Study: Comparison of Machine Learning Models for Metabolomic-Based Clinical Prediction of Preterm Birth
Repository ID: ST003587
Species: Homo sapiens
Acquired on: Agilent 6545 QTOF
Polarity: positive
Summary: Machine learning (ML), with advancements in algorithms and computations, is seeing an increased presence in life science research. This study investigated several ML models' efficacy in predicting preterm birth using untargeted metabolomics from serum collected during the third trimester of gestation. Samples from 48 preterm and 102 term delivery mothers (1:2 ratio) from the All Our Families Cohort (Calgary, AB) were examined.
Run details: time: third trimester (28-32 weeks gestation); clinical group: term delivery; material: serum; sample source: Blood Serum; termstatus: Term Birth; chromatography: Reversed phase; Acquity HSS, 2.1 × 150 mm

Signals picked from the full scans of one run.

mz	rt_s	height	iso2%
663.874	275	8.6e2	-
538.821	275	7.7e2	-
257.135	276	4.0e3	-
123.080	276	1.9e3	-
347.166	276	1.7e3	-
196.095	276	9.9e2	-
525.287	276	4.8e3	-
273.130	276	2.1e3	-
324.142	276	1.4e3	-
283.162	276	9.4e2	-
481.273	276	8.5e2	-
929.545	276	4.7e3	-
199.131	276	1.4e3	-
402.234	277	2.0e3	-
259.114	277	9.3e2	-
106.991	277	8.3e2	-
239.070	277	5.8e3	-
209.078	277	5.1e3	-
138.062	277	1.4e3	-
337.211	277	1.2e3	-
193.082	278	3.8e3	-
245.086	278	1.2e3	-
393.181	278	8.4e2	-
143.061	278	8.0e2	-
58.065	278	4.5e3	-
104.043	278	4.5e3	-
251.146	278	1.9e3	-
265.104	278	1.5e3	-
118.050	278	1.4e3	-
124.036	278	1.1e3	-
97.065	278	1.1e3	-
287.150	278	1.1e3	-
83.530	278	9.9e2	-
144.549	278	1.5e3	-
451.249	278	1.4e3	-
311.079	278	8.7e2	-
114.091	278	7.3e2	-
139.075	279	1.3e3	-
203.044	279	1.1e3	-
135.080	279	8.5e2	-
